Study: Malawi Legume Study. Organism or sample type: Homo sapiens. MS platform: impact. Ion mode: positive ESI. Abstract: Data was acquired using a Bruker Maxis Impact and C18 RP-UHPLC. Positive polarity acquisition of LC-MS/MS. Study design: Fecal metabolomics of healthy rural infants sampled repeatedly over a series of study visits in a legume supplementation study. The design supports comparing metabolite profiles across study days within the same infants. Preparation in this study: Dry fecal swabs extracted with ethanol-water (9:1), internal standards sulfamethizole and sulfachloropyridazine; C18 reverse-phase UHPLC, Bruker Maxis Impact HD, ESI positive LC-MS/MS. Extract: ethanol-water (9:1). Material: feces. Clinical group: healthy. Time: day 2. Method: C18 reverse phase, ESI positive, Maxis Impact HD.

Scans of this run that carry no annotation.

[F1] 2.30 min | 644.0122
top (above 70% of base peak): 644.0109. mid (10-30%): 641.0024. low (below 10%): 171.0018; 186.9683; 236.9742; 245.9344; 305.1608; 363.2877; 394.1546; 418.4336; 421.4093; 539.9741; 541.9916; 562.0216; 578.3062; 582.0117; 602.0261; 622.0298; 627.0728; 641.5126; 641.6562; 642.2665.

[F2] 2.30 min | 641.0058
top (above 70% of base peak): 641.0071. high (30-70%): 402.8622; 602.0250. mid (10-30%): 190.9178; 268.9383; 285.9905; 331.9437; 354.9823; 434.8933; 437.8620; 448.9579; 465.8922; 501.1909; 535.8024; 544.4795; 547.0390; 548.4569; 563.4919; 583.4037; 594.9337; 603.0463; 622.0317.

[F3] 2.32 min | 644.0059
top (above 70% of base peak): 644.0109. mid (10-30%): 641.0071. low (below 10%): 207.0639; 247.9761; 274.9364; 280.9412; 286.9326; 336.0515; 372.7786; 481.0441; 484.9026; 556.4949; 573.5827; 576.1356; 587.8455; 591.3174; 601.7805; 602.0259; 622.9948; 628.9534; 641.5071; 641.7559.

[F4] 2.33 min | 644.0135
top (above 70% of base peak): 644.0153. high (30-70%): 641.0082. mid (10-30%): 455.9789; 602.0291. low (below 10%): 221.0226; 268.9824; 274.9343; 287.0856; 328.0003; 330.1351; 373.8964; 391.1914; 416.0682; 417.5030; 454.5428; 518.0060; 525.1521; 570.7973; 596.6439; 622.0399; 641.2347; 641.4225.

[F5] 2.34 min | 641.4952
top (above 70% of base peak): 602.0323. high (30-70%): 406.9204; 641.4896. mid (10-30%): 88.0371; 188.9582; 189.1060; 239.8466; 243.0800; 261.0689; 268.9847; 279.0160; 356.4351; 361.9384; 462.1763; 465.5661; 470.0107; 487.9779; 540.5984; 546.6154; 551.8386; 556.5584; 577.9539.

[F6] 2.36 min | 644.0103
top (above 70% of base peak): 644.0073. mid (10-30%): 602.0234; 641.0051. low (below 10%): 204.9757; 278.9706; 296.2479; 329.1485; 372.9473; 414.8495; 422.9049; 449.9424; 503.9731; 517.5580; 527.6049; 545.8516; 546.5659; 553.1192; 603.0172; 615.9662; 622.0333; 622.9461; 630.1863.

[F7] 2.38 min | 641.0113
top (above 70% of base peak): 602.0129; 641.0198. high (30-70%): 229.9161; 320.8432; 365.2023; 402.1473; 488.9527; 518.0001; 524.0106; 558.0739; 603.0319; 622.0370; 637.9724. mid (10-30%): 80.9450; 179.0043; 269.9350; 291.2134; 381.9833; 468.8761; 488.9027; 521.8823; 549.2745.

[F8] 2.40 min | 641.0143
top (above 70% of base peak): 602.0339; 641.0054. high (30-70%): 556.9339; 582.0179; 603.0208. mid (10-30%): 168.0014; 240.9142; 256.9967; 272.0433; 298.1931; 339.0044; 346.9238; 353.9508; 363.0172; 467.1660; 505.9421; 523.7872; 528.1809; 588.5400; 613.1495; 622.0092; 622.1450.

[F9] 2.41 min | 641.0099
top (above 70% of base peak): 602.0264. high (30-70%): 450.1069; 622.0319. mid (10-30%): 196.9786; 254.9285; 282.9194; 388.0287; 401.1582; 464.4271; 474.3541; 474.7466; 479.9962; 500.9941; 538.0541; 539.9249; 540.0105; 569.8514; 576.9562; 581.4399; 586.5443; 607.9003; 617.7080.

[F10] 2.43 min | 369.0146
top (above 70% of base peak): 245.9367; 360.0119. high (30-70%): 124.0508; 129.1053; 131.9558; 140.0632; 150.1861; 171.9783; 209.0457; 246.0263; 264.9846; 298.9894; 312.2494; 313.9508; 321.0797; 345.8915; 348.3942; 349.0049; 353.2552; 356.1974; 358.0092; 361.8986.

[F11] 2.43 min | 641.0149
top (above 70% of base peak): 641.0073. high (30-70%): 602.0191. mid (10-30%): 122.0011; 151.0711; 186.1243; 239.0712; 246.9285; 260.8378; 269.8892; 287.7094; 328.7382; 342.3815; 373.9601; 439.1448; 466.0628; 481.1972; 564.2582; 569.1177; 582.0038; 593.1173; 596.1755; 603.0236.

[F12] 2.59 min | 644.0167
top (above 70% of base peak): 644.0121. mid (10-30%): 602.0145. low (below 10%): 99.9938; 237.9939; 263.0925; 353.9637; 369.3512; 398.9490; 424.9409; 489.9083; 493.8414; 494.5811; 514.0227; 527.2612; 532.1315; 545.9623; 575.5680; 622.0342; 628.8950; 640.9122; 641.0101; 641.4981.

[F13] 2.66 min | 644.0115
top (above 70% of base peak): 644.0095. mid (10-30%): 602.0190; 640.9983. low (below 10%): 177.0532; 211.9198; 249.0988; 272.9268; 316.2986; 330.9183; 393.4724; 403.0378; 403.8602; 454.8693; 494.1748; 509.9036; 521.9303; 536.1818; 539.8754; 551.4060; 596.8862; 617.9728; 641.5011.

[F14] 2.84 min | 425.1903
top (above 70% of base peak): 303.1336. high (30-70%): 425.1956. mid (10-30%): 139.0635; 171.0914; 304.1373; 331.2149. low (below 10%): 121.0889; 137.0791; 153.0407; 161.1273; 173.1272; 175.0366; 215.1290; 244.0905; 246.0846; 250.0414; 259.0268; 269.1324; 274.1624; 303.0925; 381.9722; 403.4551.

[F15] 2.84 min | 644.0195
top (above 70% of base peak): 644.0112. mid (10-30%): 641.0073. low (below 10%): 154.9424; 159.0882; 229.9489; 233.0747; 290.0038; 304.8664; 311.9500; 372.3912; 386.3658; 386.4551; 405.0162; 438.9070; 462.9628; 525.1042; 530.8646; 533.1354; 580.5045; 582.0185; 602.0183; 622.0397.

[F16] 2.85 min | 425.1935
top (above 70% of base peak): 303.1336. high (30-70%): 425.1932. mid (10-30%): 304.1392. low (below 10%): 81.0589; 129.0812; 132.9650; 139.0601; 141.0002; 148.0501; 159.0876; 171.0932; 198.0862; 224.0081; 244.0894; 244.1269; 245.0903; 256.1210; 258.1316; 270.0975; 305.1369; 331.1070; 389.7975.

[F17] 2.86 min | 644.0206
top (above 70% of base peak): 602.0201. high (30-70%): 162.0561; 191.9553; 260.7438; 265.0226; 348.0529; 355.1136; 370.8869; 374.9842; 417.1185; 427.1850; 435.9678; 446.8546; 494.2872; 520.4492; 522.0263; 547.0152; 550.9248; 556.2273; 622.0132; 641.0004; 642.3046.

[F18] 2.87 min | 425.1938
top (above 70% of base peak): 303.1324; 425.1954. mid (10-30%): 304.1351. low (below 10%): 139.0637; 145.0784; 160.0863; 171.0890; 172.0996; 185.0758; 230.1051; 242.0996; 244.0868; 244.1261; 245.1328; 303.0584; 305.1561.

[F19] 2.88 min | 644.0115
top (above 70% of base peak): 644.0098. mid (10-30%): 602.0239; 641.0058; 641.5126. low (below 10%): 91.0512; 164.7976; 178.0520; 186.1233; 230.9315; 230.9717; 298.6992; 312.2148; 339.0203; 340.8495; 371.9736; 373.9632; 411.9284; 435.9905; 439.9682; 452.7415; 477.9864; 562.0223.

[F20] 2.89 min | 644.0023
top (above 70% of base peak): 644.0118. mid (10-30%): 641.0043. low (below 10%): 157.0618; 172.1458; 269.9890; 336.1021; 376.8560; 412.0347; 420.8537; 495.6012; 500.6551; 530.2175; 545.7523; 563.5890; 583.1003; 603.0289; 620.9417; 622.0270; 622.0592; 640.7936; 641.2877; 641.5304.

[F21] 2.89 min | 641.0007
top (above 70% of base peak): 602.0109; 641.0101. high (30-70%): 337.8911; 339.6554; 501.9947; 521.9954. mid (10-30%): 234.9633; 270.9851; 288.9699; 301.1086; 335.0857; 400.1764; 405.1382; 455.0892; 456.8083; 461.2304; 567.5737; 580.9066; 595.6981; 597.9554; 607.6455; 639.2332.

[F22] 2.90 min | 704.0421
top (above 70% of base peak): 644.0115. mid (10-30%): 582.7673; 602.0362; 602.9659; 645.0126; 645.0546; 677.9905; 684.9001. low (below 10%): 171.1134; 188.9202; 228.9661; 243.9332; 293.1639; 340.0820; 357.8120; 389.1702; 470.0665; 490.4803; 535.0975; 582.2065; 603.0297; 615.7418.

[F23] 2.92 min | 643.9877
top (above 70% of base peak): 602.0261; 640.9878. high (30-70%): 394.0370; 518.0095; 537.2104; 622.0205; 641.4927. mid (10-30%): 218.9842; 285.0987; 325.9848; 334.3931; 372.2260; 375.0005; 439.6806; 459.7313; 464.9865; 533.2193; 557.0933; 583.2438; 603.0363; 642.0006; 642.2469.

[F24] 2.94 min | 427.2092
top (above 70% of base peak): 303.1334; 427.2086. high (30-70%): 139.0604; 301.1541; 304.1391. low (below 10%): 140.0637; 146.0389; 160.0965; 180.1023; 181.1075; 185.0743; 227.0713; 244.1194; 258.1353; 286.1326; 287.1140; 302.1286; 302.1576; 305.1433; 338.6765; 377.7080; 421.1272.

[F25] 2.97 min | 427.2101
top (above 70% of base peak): 303.1326; 427.2091. high (30-70%): 304.1397. mid (10-30%): 139.0624; 301.1511; 305.1430. low (below 10%): 140.0654; 171.0907; 180.1035; 183.0531; 199.0857; 201.1112; 219.0984; 229.0972; 244.1190; 258.1339; 259.1369; 261.1295; 286.1316; 287.1140; 288.1128; 302.1608.

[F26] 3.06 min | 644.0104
top (above 70% of base peak): 644.0099. mid (10-30%): 641.0089. low (below 10%): 79.0528; 226.9177; 270.9734; 310.9449; 348.1003; 385.0565; 407.9207; 456.8267; 466.1988; 472.2426; 477.8675; 526.0105; 542.8882; 544.3278; 567.6426; 578.3972; 587.5803; 590.4205; 602.0228; 641.5204.

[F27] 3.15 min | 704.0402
top (above 70% of base peak): 644.0103. mid (10-30%): 645.0191. low (below 10%): 297.9887; 322.9965; 361.3762; 362.9256; 364.2137; 401.2163; 425.1352; 427.9530; 439.9724; 445.5093; 513.0315; 580.8674; 582.0187; 591.3318; 615.8652; 616.5905; 624.6324; 639.3713; 641.0019; 643.9503.

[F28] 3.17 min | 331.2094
top (above 70% of base peak): 331.2094. mid (10-30%): 149.0569; 329.1966. low (below 10%): 99.0771; 149.1535; 150.0521; 167.0737; 187.0640; 215.1170; 231.1119; 255.0979; 265.1754; 267.9282; 276.1599; 286.8994; 292.1587; 303.9664; 311.0519; 313.1754; 314.0825; 316.2093; 329.1608.

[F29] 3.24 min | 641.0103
top (above 70% of base peak): 641.0014. high (30-70%): 602.0126; 622.0304. mid (10-30%): 180.9371; 247.0655; 247.9352; 263.9465; 275.0959; 289.1689; 371.4307; 371.8755; 446.4657; 467.8991; 495.9577; 503.7178; 517.9774; 535.6194; 558.0289; 583.1978; 617.9796; 621.9885; 625.0450.

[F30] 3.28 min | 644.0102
top (above 70% of base peak): 644.0087. mid (10-30%): 622.0264; 641.0096. low (below 10%): 302.3747; 395.0116; 417.2138; 431.0599; 448.1221; 448.3989; 455.3604; 474.8152; 474.9938; 491.2024; 499.3836; 504.4762; 523.5924; 582.0103; 593.6053; 602.0207; 603.0221; 640.6803; 641.4955.

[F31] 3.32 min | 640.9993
top (above 70% of base peak): 641.0058. high (30-70%): 130.0924; 137.0601; 231.9988; 256.1234; 311.9567; 398.8529; 464.1926; 476.9990; 492.0656; 504.8184; 512.8896; 524.3176; 562.0092; 601.8806; 602.0061; 604.0215. mid (10-30%): 351.9548; 406.8124; 413.4998; 451.1296; 452.9166.

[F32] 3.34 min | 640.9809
top (above 70% of base peak): 147.1129; 168.0024; 291.9449; 346.3734; 364.1395; 418.9465; 468.5638; 502.9969; 513.4332; 519.0209; 602.0059; 606.5533; 622.0405. high (30-70%): 176.9357; 183.0878; 271.0713; 288.1147; 337.6689; 425.1837; 484.2533; 596.3188; 625.1155.

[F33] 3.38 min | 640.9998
top (above 70% of base peak): 641.0013. high (30-70%): 115.0486; 184.0692; 214.1599; 223.1599; 282.0280; 300.1299; 304.8810; 311.9491; 330.9244; 335.1889; 339.1297; 389.9848; 414.8400; 441.8217; 448.2874; 506.1746; 521.7610; 546.7681; 582.0239; 608.7033. mid (10-30%): 356.8694.

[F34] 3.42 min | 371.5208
top (above 70% of base peak): 349.0041. high (30-70%): 145.0111; 167.9442; 212.9153; 229.9231; 238.9816; 259.2374; 297.9913; 308.6759; 314.8373; 318.9948; 329.1146; 332.9926; 336.1063; 339.8527; 340.0111; 341.3006; 343.8577; 350.0110; 357.9767; 360.0067; 368.9617.

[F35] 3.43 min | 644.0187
top (above 70% of base peak): 644.0094. mid (10-30%): 640.9993. low (below 10%): 165.0679; 203.1170; 239.2346; 246.9197; 247.9312; 287.9477; 301.1149; 329.9313; 341.2357; 384.3763; 443.1751; 499.9939; 518.0050; 554.4327; 582.9016; 602.0308; 602.7103; 622.0331; 641.5013; 642.1363.

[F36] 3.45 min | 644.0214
top (above 70% of base peak): 641.0011. high (30-70%): 602.0306. mid (10-30%): 162.0690; 244.9816; 269.9369; 276.2655; 330.9462; 348.9538; 404.9731; 458.6995; 500.7549; 501.1110; 518.0061; 541.4250; 578.1631; 600.9023; 609.9442; 611.4859; 641.2576; 641.4780; 641.5333; 642.0076.

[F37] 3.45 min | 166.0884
top (above 70% of base peak): 84.9590. mid (10-30%): 102.9696; 120.0789; 143.9961; 162.9792. low (below 10%): 133.0223; 150.9589; 155.0671; 162.0139; 166.0893.

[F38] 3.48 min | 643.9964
top (above 70% of base peak): 641.0060. high (30-70%): 157.0580; 179.1023; 207.1271; 272.9306; 323.0771; 330.6844; 385.9225; 433.9431; 472.4625; 592.8359; 601.9838; 602.0345. mid (10-30%): 180.9335; 199.1587; 202.9784; 347.9055; 425.8384; 429.4627; 501.9657; 521.7676; 570.1926.

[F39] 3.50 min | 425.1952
top (above 70% of base peak): 139.0600. mid (10-30%): 102.0579; 122.0374; 401.9237. low (below 10%): 82.0391; 140.0524; 195.0977; 216.9960; 219.0203; 237.9456; 245.9430; 256.0674; 258.1232; 267.0561; 281.9937; 297.1211; 321.1240; 331.2241; 341.1901; 354.8055; 369.0236; 392.0337.

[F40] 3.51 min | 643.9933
top (above 70% of base peak): 602.0280; 641.5043. high (30-70%): 151.0794; 166.0854; 250.9342; 261.1321; 309.0549; 371.7424; 401.4544; 404.8509; 464.0719; 486.1385; 507.9125; 515.7848; 517.7987; 540.0157; 582.0197; 586.2971; 601.9774; 637.9827; 641.0116; 641.7355.

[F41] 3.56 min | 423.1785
top (above 70% of base peak): 139.0614. high (30-70%): 423.1794. mid (10-30%): 198.9402. low (below 10%): 101.0518; 140.0690; 157.0425; 227.0661; 277.1179; 277.8880; 283.1224; 291.1307; 297.0637; 303.0255; 331.2082; 336.1483; 339.6810; 343.1020; 354.0735; 372.0016; 400.4803; 403.0136; 408.1732.

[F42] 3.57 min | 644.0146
top (above 70% of base peak): 644.0156. mid (10-30%): 602.0267; 641.0185; 641.3635. low (below 10%): 89.0639; 224.0886; 238.0055; 289.8733; 305.1117; 327.0432; 330.1074; 335.0970; 337.2614; 428.7402; 434.1013; 464.2168; 505.1724; 556.4732; 567.1976; 595.1174; 613.1031; 641.5198.

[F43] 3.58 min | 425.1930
top (above 70% of base peak): 139.0614. mid (10-30%): 140.0554; 423.1789; 425.1927. low (below 10%): 97.0441; 121.8735; 138.9903; 173.0127; 189.0982; 207.1089; 212.0220; 220.9092; 246.9104; 275.0457; 294.2058; 310.2378; 342.9679; 362.1910; 364.1263; 366.8438; 400.4676; 423.2162.

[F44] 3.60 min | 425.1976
top (above 70% of base peak): 139.0609. mid (10-30%): 210.1163; 223.0305; 231.9269; 237.8667; 262.9785; 299.1406; 303.8717; 303.9387; 320.9907; 331.2165; 342.6520; 357.1595; 364.1248; 423.1906; 425.1938. low (below 10%): 105.0354; 354.2274; 366.1509; 369.9870; 395.6674; 412.0300.

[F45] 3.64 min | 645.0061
top (above 70% of base peak): 645.0034. high (30-70%): 162.1064; 180.0999; 195.0745; 195.1284; 209.9481; 230.9528; 245.0266; 255.0897; 272.0353; 307.1896; 363.0981; 370.0749; 375.9970; 469.9677; 482.5627; 520.2424; 523.8995; 588.1179; 622.0233; 639.0120; 642.0085.

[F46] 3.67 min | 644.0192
top (above 70% of base peak): 602.0307; 641.0024. mid (10-30%): 136.0804; 234.9332; 239.9806; 262.0707; 285.9534; 287.8805; 295.2298; 303.1768; 334.0522; 343.1440; 435.4579; 457.9858; 520.7285; 521.2360; 523.8655; 531.0030; 563.4691; 588.0294; 625.2534; 642.0155.

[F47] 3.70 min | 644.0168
top (above 70% of base peak): 644.0109. mid (10-30%): 602.0223. low (below 10%): 191.1091; 219.1083; 254.9885; 288.9924; 309.0043; 382.0832; 435.2393; 440.5272; 455.9822; 482.6520; 493.4283; 502.2336; 544.5066; 548.6937; 584.6205; 589.2860; 617.9935; 641.0044; 641.3028; 641.4999.

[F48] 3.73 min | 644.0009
top (above 70% of base peak): 644.0102. mid (10-30%): 641.0005. low (below 10%): 155.0250; 218.0782; 231.0637; 244.0086; 262.9757; 266.0805; 266.9422; 305.8611; 355.9400; 418.3607; 439.8873; 458.3015; 484.4844; 529.4100; 532.8321; 538.2548; 563.4734; 591.7644; 602.0306; 641.5040.

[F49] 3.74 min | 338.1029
top (above 70% of base peak): 331.2146. high (30-70%): 288.0283; 296.9873. mid (10-30%): 83.0849; 110.0639; 125.0961; 126.0863; 180.9814; 203.0479; 212.9197; 220.0673; 267.9622; 277.0706; 294.0217; 297.9949; 307.1226; 313.2098; 314.1054; 314.7128; 317.1291; 327.4018; 331.4039.

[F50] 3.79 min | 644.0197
top (above 70% of base peak): 644.0132. mid (10-30%): 602.0126. low (below 10%): 219.0349; 254.1227; 303.1425; 328.0850; 328.9528; 331.0233; 333.0620; 355.0901; 399.4776; 419.9856; 458.0109; 496.7617; 508.2644; 563.4077; 582.0186; 591.9913; 614.0000; 617.9997; 619.6273; 641.0021.

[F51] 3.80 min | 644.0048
top (above 70% of base peak): 644.0110. mid (10-30%): 641.0090. low (below 10%): 233.0976; 263.0065; 284.1113; 392.9991; 413.3202; 453.1806; 477.0522; 489.8468; 518.2090; 536.4836; 540.1192; 540.9755; 542.0731; 548.8391; 549.4603; 562.3166; 563.5099; 599.1514; 602.0198; 607.5255.

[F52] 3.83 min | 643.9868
top (above 70% of base peak): 641.0059. high (30-70%): 641.5073. mid (10-30%): 266.9280; 313.1143; 347.9227; 360.0157; 378.6900; 379.7495; 391.4344; 397.2307; 438.9845; 507.2903; 548.9536; 561.0414; 575.5452; 587.3969; 596.9995; 602.0084; 608.4066; 609.3489; 632.0934; 641.5451.

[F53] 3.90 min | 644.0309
top (above 70% of base peak): 602.0214; 641.0041. high (30-70%): 143.9962; 149.1338; 167.1192; 200.9783; 201.1551; 227.0142; 321.6763; 366.1734; 415.0368; 417.3367; 450.4465; 467.2346; 481.2311; 518.0065; 561.9962; 563.0273; 578.9944; 586.9733; 619.1568; 622.0234.

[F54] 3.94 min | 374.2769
top (above 70% of base peak): 355.2636. mid (10-30%): 159.1160; 213.1646; 356.2662. low (below 10%): 81.0698; 119.0821; 121.1013; 131.0844; 143.0840; 145.0992; 147.1181; 161.1313; 185.1315; 199.1448; 209.1368; 211.1477; 227.1793; 290.6819; 331.9549; 337.2547; 357.2651; 374.2760.

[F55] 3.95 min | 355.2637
top (above 70% of base peak): 355.2665. low (below 10%): 83.0856; 85.0288; 91.0542; 119.0847; 123.0225; 137.1363; 149.1365; 159.1180; 160.1208; 167.1145; 173.1308; 175.1391; 184.0651; 205.1151; 211.1513; 213.1649; 229.2057; 235.1229; 277.0459; 285.1682; 324.6652.

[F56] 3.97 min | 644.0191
top (above 70% of base peak): 602.0233. high (30-70%): 190.0464; 344.0970; 435.0197; 479.7907; 540.2308; 567.1010; 574.9681; 579.6190; 582.1716; 640.9339; 642.0026. mid (10-30%): 168.9707; 272.0921; 316.0838; 366.0737; 394.0484; 501.9819; 502.2387; 542.8398; 613.6459; 642.4942.

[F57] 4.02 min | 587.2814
top (above 70% of base peak): 343.1664. mid (10-30%): 344.1729; 462.2013; 464.2168; 587.2833. low (below 10%): 119.0026; 133.0880; 164.0711; 269.1261; 271.1596; 296.1875; 297.1398; 311.0064; 329.1479; 346.1832; 406.2120; 422.2469; 430.4758; 463.2175; 465.2209; 545.1991; 558.0034.

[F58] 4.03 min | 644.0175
top (above 70% of base peak): 644.0142. mid (10-30%): 508.1074. low (below 10%): 143.0022; 163.1521; 184.1533; 304.1228; 316.9410; 368.0008; 378.9544; 395.8461; 421.2545; 434.3452; 448.0882; 455.8734; 545.5594; 547.2632; 568.3168; 602.0339; 605.0101; 615.2258; 641.0032; 641.4952.

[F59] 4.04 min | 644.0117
top (above 70% of base peak): 644.0056. mid (10-30%): 640.9412; 640.9965. low (below 10%): 189.9507; 248.0982; 249.1903; 281.0078; 296.0940; 309.9596; 329.8170; 433.4707; 448.3061; 449.9297; 459.9820; 467.1747; 480.2518; 502.0672; 538.2334; 557.7755; 564.6509; 602.0229; 622.0242.

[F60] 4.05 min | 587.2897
top (above 70% of base peak): 343.1673. high (30-70%): 463.2089; 587.2960. mid (10-30%): 137.0099; 182.1033; 183.0692; 211.1262; 333.1857; 344.1713; 346.1812; 392.1969; 406.2127; 447.2155; 462.1935; 462.2310; 464.1689; 464.2221; 465.2097. low (below 10%): 188.0976; 301.1279; 372.4277; 524.8477.
